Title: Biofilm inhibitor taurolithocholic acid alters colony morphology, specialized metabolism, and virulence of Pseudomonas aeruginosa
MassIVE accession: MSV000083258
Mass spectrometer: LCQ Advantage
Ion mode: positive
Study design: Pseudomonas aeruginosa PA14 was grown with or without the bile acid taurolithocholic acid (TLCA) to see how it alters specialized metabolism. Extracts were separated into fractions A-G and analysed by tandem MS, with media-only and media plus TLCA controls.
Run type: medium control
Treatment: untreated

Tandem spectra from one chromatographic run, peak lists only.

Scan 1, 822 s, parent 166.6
- 78.4,49
- 104.7,253
- 106.8,26
- 108.7,30
- 110.6,128
- 119.9,30
- 120.8,105
- 133.2,23
- 134.6,105
- 137.5,31
- 138.7,75
- 147.9,48
- 148.8,388
- 149.6,22
- 151.0,12
- 152.6,68
- 166.8,999

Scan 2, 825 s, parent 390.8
- 112.5,41
- 148.9,999
- 166.6,424
- 259.8,65
- 260.5,146
- 278.6,694

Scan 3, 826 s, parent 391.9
- 112.7,38
- 148.9,631
- 166.7,214
- 259.4,73
- 260.4,448
- 277.6,30
- 278.6,999

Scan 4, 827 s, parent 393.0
- 112.6,77
- 113.5,29
- 148.9,999
- 149.9,432
- 150.7,77
- 162.7,36
- 163.7,52
- 166.6,348
- 167.7,161
- 168.7,25
- 258.5,50
- 259.8,140
- 260.6,286
- 261.3,527
- 278.7,294
- 279.7,985
- 280.6,64
- 348.2,36

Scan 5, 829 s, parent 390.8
- 112.6,49
- 148.8,999
- 165.7,24
- 166.7,553
- 260.3,208
- 277.6,29
- 278.7,915

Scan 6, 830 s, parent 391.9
- 111.9,21
- 112.6,53
- 148.9,687
- 166.7,246
- 258.8,51
- 259.7,80
- 260.4,531
- 277.6,28
- 278.6,999
- 279.6,24

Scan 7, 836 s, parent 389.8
- 148.7,315
- 150.9,418
- 272.0,212
- 279.6,265
- 298.2,370
- 343.9,348
- 359.2,423
- 361.3,365
- 362.0,197
- 371.2,388
- 375.9,236
- 389.7,999

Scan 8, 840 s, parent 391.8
- 112.6,70
- 148.9,622
- 163.1,25
- 166.1,58
- 166.7,204
- 258.6,29
- 259.4,63
- 260.3,632
- 278.6,999
- 279.8,27

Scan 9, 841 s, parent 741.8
- 548.6,381
- 673.2,212
- 682.3,740
- 683.1,231
- 709.7,631
- 723.5,201
- 742.1,999

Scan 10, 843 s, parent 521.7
- 222.9,21
- 283.4,24
- 294.5,25
- 297.6,32
- 298.6,40
- 299.5,51
- 300.5,44
- 328.2,24
- 333.4,59
- 350.4,80
- 351.3,108
- 377.6,26
- 381.4,24
- 395.0,108
- 395.6,505
- 409.7,999
- 481.4,31
- 483.3,21
- 504.5,52
- 521.9,35

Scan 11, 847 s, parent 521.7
- 221.6,51
- 297.1,36
- 298.7,47
- 301.5,20
- 333.6,64
- 336.4,21
- 349.8,63
- 351.2,87
- 381.6,23
- 394.6,56
- 395.5,482
- 409.0,79
- 409.7,999
- 456.1,21
- 492.8,62
- 502.2,31
- 504.8,31
- 505.7,30
- 521.7,83

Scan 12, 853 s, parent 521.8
- 297.6,40
- 298.6,25
- 300.6,29
- 325.9,22
- 333.6,71
- 348.7,21
- 351.1,142
- 363.8,35
- 365.8,23
- 377.6,50
- 383.0,22
- 394.2,30
- 395.5,535
- 408.6,21
- 409.6,999
- 469.9,21
- 493.3,23
- 505.0,38
- 505.7,26
- 521.8,84

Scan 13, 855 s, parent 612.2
- 238.7,34
- 269.2,96
- 286.6,229
- 298.2,260
- 354.5,760
- 355.8,441
- 356.7,999
- 370.8,99
- 371.8,144
- 373.7,35
- 423.6,70
- 453.7,93
- 470.3,248
- 471.5,270
- 485.7,108
- 497.5,204
- 499.6,82
- 508.8,56
- 578.7,161
- 584.6,268
- 594.5,253
- 612.4,50

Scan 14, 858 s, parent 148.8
- 55.4,12
- 87.4,12
- 92.7,11
- 114.7,10
- 115.7,10
- 116.7,36
- 130.7,57
- 134.3,27
- 137.7,11
- 148.9,999

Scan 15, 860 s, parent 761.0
- 268.8,53
- 280.8,106
- 282.8,196
- 284.2,93
- 298.5,999
- 299.6,424
- 300.6,482
- 301.6,58
- 354.7,63
- 356.7,62
- 358.2,159
- 359.4,158
- 360.4,73
- 428.8,107
- 429.8,115
- 430.7,259
- 431.7,79
- 502.9,417
- 503.8,217
- 504.7,648
- 505.8,158
- 742.5,192

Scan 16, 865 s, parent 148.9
- 72.1,13
- 72.9,30
- 112.6,15
- 116.4,43
- 118.6,18
- 131.8,32
- 148.8,999

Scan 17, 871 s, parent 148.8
- 73.0,11
- 81.9,25
- 100.8,13
- 104.5,33
- 116.5,28
- 120.8,12
- 121.9,38
- 130.1,56
- 130.8,59
- 147.0,27
- 148.8,999

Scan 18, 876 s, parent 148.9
- 92.8,16
- 100.5,12
- 104.5,57
- 116.6,40
- 119.9,5
- 120.9,32
- 121.8,19
- 127.5,25
- 130.6,61
- 131.6,93
- 134.3,67
- 138.9,35
- 148.9,999

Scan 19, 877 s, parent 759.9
- 266.7,50
- 267.7,48
- 280.8,92
- 282.0,76
- 284.5,95
- 297.6,102
- 298.5,829
- 299.5,575
- 300.6,203
- 354.7,64
- 358.5,222
- 359.4,148
- 360.4,61
- 416.7,50
- 428.7,432
- 429.8,310
- 430.8,166
- 502.6,320
- 503.7,999
- 504.8,251
- 519.9,59
- 741.5,147

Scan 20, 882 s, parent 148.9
- 72.6,16
- 100.1,30
- 104.7,13
- 105.8,27
- 116.6,34
- 119.5,13
- 120.7,49
- 130.5,124
- 134.6,13
- 148.8,999

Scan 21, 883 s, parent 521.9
- 221.7,34
- 297.5,44
- 333.7,80
- 350.9,137
- 381.5,46
- 394.3,30
- 395.6,656
- 408.6,35
- 409.6,999
- 504.9,45
- 521.8,159

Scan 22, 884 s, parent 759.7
- 266.8,77
- 280.9,117
- 282.1,69
- 297.5,59
- 298.4,999
- 299.5,590
- 300.4,59
- 354.7,82
- 355.8,81
- 358.4,159
- 359.5,108
- 360.4,82
- 414.7,83
- 415.7,62
- 428.8,407
- 429.7,344
- 430.8,72
- 502.8,431
- 503.7,860
- 504.7,108
- 740.8,77
- 741.6,98

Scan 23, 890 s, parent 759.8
- 266.6,36
- 280.8,92
- 282.0,148
- 297.0,51
- 298.5,999
- 299.5,291
- 300.5,120
- 313.1,31
- 358.4,146
- 359.4,103
- 360.5,76
- 415.7,34
- 416.7,34
- 428.8,297
- 429.7,278
- 430.7,95
- 502.7,498
- 503.7,797
- 504.8,156
- 518.7,42
- 741.7,147
- 759.8,36

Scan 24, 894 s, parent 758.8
- 238.4,28
- 266.8,39
- 268.8,25
- 280.9,69
- 282.5,25
- 297.3,62
- 298.4,999
- 299.5,88
- 312.6,33
- 325.2,22
- 354.8,47
- 357.3,33
- 358.5,183
- 372.6,34
- 414.7,63
- 415.8,24
- 428.8,442
- 429.7,65
- 502.7,789
- 503.6,167
- 740.5,131
- 757.2,51

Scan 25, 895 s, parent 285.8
- 115.4,239
- 122.9,194
- 148.9,233
- 154.8,203
- 165.9,192
- 186.6,326
- 198.5,190
- 200.7,251
- 235.8,295
- 241.6,282
- 247.7,228
- 251.0,387
- 252.4,230
- 253.7,661
- 256.6,237
- 258.0,408
- 266.8,997
- 267.8,999
- 268.8,898
- 270.8,381
- 271.5,433
- 286.1,852

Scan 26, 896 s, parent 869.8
- 526.4,999
- 588.1,619
- 626.6,330
- 680.6,484
- 701.1,362
- 722.8,237
- 767.6,408
- 802.9,596
- 859.8,139
- 866.0,651
- 870.1,460

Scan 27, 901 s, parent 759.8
- 266.7,113
- 268.8,35
- 280.8,155
- 282.2,75
- 284.0,37
- 296.8,51
- 297.6,61
- 298.5,999
- 299.6,485
- 300.5,145
- 354.8,53
- 355.8,112
- 358.4,197
- 359.4,125
- 360.4,72
- 428.7,418
- 429.8,477
- 430.8,92
- 502.8,567
- 503.7,855
- 504.8,301
- 741.7,117

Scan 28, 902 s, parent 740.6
- 475.7,152
- 522.6,228
- 527.8,216
- 625.7,372
- 695.8,419
- 731.4,852
- 736.1,401
- 738.9,999

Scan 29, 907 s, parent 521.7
- 221.6,28
- 239.3,24
- 296.7,21
- 297.4,44
- 331.4,22
- 333.5,91
- 337.3,26
- 350.7,117
- 351.5,75
- 364.9,24
- 381.6,38
- 394.9,38
- 395.5,653
- 408.6,36
- 409.6,999
- 504.9,26
- 521.8,91

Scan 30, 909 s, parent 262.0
- 104.8,25
- 154.6,51
- 155.6,31
- 156.5,25
- 168.8,39
- 184.9,40
- 188.8,30
- 198.9,27
- 212.6,26
- 215.8,31
- 217.9,149
- 226.6,665
- 229.2,78
- 233.6,66
- 234.7,49
- 244.0,269
- 244.7,999
- 246.1,45
- 247.5,473
- 248.5,34
- 251.0,45
- 261.9,410
